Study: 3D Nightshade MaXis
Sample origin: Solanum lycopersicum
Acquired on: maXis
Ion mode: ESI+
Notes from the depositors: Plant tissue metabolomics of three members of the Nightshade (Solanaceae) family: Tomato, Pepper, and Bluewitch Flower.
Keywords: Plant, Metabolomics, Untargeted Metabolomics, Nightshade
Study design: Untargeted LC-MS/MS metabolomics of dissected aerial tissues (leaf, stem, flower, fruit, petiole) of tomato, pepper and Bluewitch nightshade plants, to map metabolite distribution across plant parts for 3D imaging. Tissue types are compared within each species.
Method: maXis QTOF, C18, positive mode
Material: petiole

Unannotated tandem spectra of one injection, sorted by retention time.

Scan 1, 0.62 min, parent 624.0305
strong (>30%): 622.029
medium (5-30%): 477.989 540.005
weak (<5%): 393.970 413.976 455.986 475.991 541.006 558.014 624.031

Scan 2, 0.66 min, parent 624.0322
strong (>30%): 622.029
medium (5-30%): 477.986 540.005 558.015
weak (<5%): 289.939 393.970 413.975 415.969 455.988 475.992 624.031

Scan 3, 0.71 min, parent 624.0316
strong (>30%): 622.029
medium (5-30%): 477.988 540.004
weak (<5%): 393.968 415.970 475.991 558.015 624.031

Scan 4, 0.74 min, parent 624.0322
strong (>30%): 622.029
medium (5-30%): 477.987 540.004
weak (<5%): 393.968 455.984 475.993 541.004 558.014

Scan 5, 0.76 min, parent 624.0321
strong (>30%): 622.028
medium (5-30%): 477.988 540.004
weak (<5%): 289.940 331.951 393.968 413.976 415.970 455.985 475.991 541.007 558.015

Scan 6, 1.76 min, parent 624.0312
strong (>30%): 622.028
medium (5-30%): 477.985 540.005 558.014
weak (<5%): 393.970 415.971 455.986 475.994 624.033

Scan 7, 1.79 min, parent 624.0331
strong (>30%): 622.029
medium (5-30%): 477.988 540.004
weak (<5%): 351.958 393.968 413.976 415.972 455.984 475.991 558.013 624.029

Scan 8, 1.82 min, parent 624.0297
strong (>30%): 622.028
medium (5-30%): 393.967 477.988 540.005 558.014
weak (<5%): 331.953 413.975 415.970 455.984 457.980 475.991 624.032

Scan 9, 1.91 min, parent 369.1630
strong (>30%): 164.069 182.079
medium (5-30%): 135.041 136.073 163.036 165.071 175.036 183.082 207.064 243.108 245.088 271.106 287.099 299.099

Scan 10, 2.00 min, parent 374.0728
strong (>30%): 163.037
medium (5-30%): 135.043 137.057 145.026 164.040 215.050 218.996 231.013 237.005 255.020 359.067
weak (<5%): 129.098 152.983 185.015

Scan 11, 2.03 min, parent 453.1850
strong (>30%): 325.117 403.147
medium (5-30%): 163.038 164.069 242.102 284.112 297.123 302.121 326.117 343.126 371.120 385.135 404.150 421.158

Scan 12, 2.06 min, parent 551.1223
strong (>30%): 163.037
medium (5-30%): 135.041 145.027 164.040 207.135 213.005 387.057 393.045 405.070 411.058 429.068
weak (<5%): 117.032 231.013 447.077

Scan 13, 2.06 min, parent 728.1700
strong (>30%): 163.037 377.083
medium (5-30%): 378.086
weak (<5%): 145.026 164.039 185.019 197.039 215.050 359.069 373.182 374.070 393.048 411.057 429.069

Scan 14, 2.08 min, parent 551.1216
strong (>30%): 163.037
medium (5-30%): 145.028 164.040 165.041 207.136 231.015 374.071 393.046 411.056 429.069 430.059
weak (<5%): 135.043 237.005 412.057

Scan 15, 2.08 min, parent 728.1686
strong (>30%): 163.037 377.083
medium (5-30%): 164.040 215.050 378.085
weak (<5%): 185.019 197.040 355.098 359.072 373.181 393.049 411.056 585.107

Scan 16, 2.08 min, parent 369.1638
strong (>30%): 163.037 164.068 182.079 271.105
medium (5-30%): 126.053 136.074 165.071 229.095 257.092 272.109 281.088 287.099 299.098 317.112

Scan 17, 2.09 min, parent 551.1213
strong (>30%): 163.037
medium (5-30%): 135.042 145.026 164.040 207.137 213.002 255.015 393.051 411.055 429.064
weak (<5%): 117.029 163.110 231.015 405.065

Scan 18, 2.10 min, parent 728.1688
strong (>30%): 163.037 377.083
medium (5-30%): 164.039 373.180 378.084
weak (<5%): 145.025 197.039 215.049 355.099 359.070

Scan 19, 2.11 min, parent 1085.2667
strong (>30%): 377.082
medium (5-30%): 163.037 164.038 374.077 378.084 429.068
weak (<5%): 215.049

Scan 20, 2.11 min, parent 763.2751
strong (>30%): 409.109 409.181
medium (5-30%): 163.037 185.038 377.081 410.185 411.193
weak (<5%): 207.139 247.054 378.088 410.110 425.143

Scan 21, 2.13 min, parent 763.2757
strong (>30%): 409.181
medium (5-30%): 163.037 373.179 377.081 409.108 410.109 410.184 411.189
weak (<5%): 164.042 185.042 207.136 247.050 399.157 425.136

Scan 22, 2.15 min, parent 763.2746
strong (>30%): 409.108 409.181
medium (5-30%): 163.037 185.039 373.178 377.083 399.159 410.110 410.185 411.120 411.191 437.085
weak (<5%): 246.049 247.051

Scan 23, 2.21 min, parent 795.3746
strong (>30%): 409.181
medium (5-30%): 331.096 409.108 410.107 410.183 633.135 634.142
weak (<5%): 207.139 247.054 303.046 373.177 411.190 465.102 635.150

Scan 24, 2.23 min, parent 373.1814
strong (>30%): 373.181
medium (5-30%): 163.036 329.155 371.166
weak (<5%): 129.105 133.098 158.996 164.038 177.054 191.143 210.111 211.132 270.046 330.164

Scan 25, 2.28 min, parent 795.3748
strong (>30%): 409.181
medium (5-30%): 409.108 410.185 411.190
weak (<5%): 163.038 247.053 410.115 411.114 411.160 445.143 633.136

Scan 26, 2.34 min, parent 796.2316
strong (>30%): 409.108
medium (5-30%): 247.054 409.179 410.111
weak (<5%): 189.128 207.063 246.050 248.059 359.031 410.186 411.120 413.133 413.176 459.178

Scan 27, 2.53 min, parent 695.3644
strong (>30%): 222.111 293.184 695.364
medium (5-30%): 165.052 223.113 294.186 457.230 531.314 693.348
weak (<5%): 123.042 221.126 474.255 513.304 532.316

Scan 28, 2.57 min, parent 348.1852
strong (>30%): 123.043 222.111 293.184
medium (5-30%): 124.047 129.135 145.029 165.051 177.052 204.102 221.121 223.113 243.119 294.189
weak (<5%): 112.109

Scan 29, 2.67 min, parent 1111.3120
strong (>30%): 207.062 303.048
medium (5-30%): 97.027 167.031 175.037 208.065 275.090 304.050 321.094 465.099 466.101
weak (<5%): 181.049 247.089 305.055

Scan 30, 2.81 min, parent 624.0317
strong (>30%): 622.029
medium (5-30%): 477.986 540.004
weak (<5%): 393.969 415.970 455.984 475.991 558.013
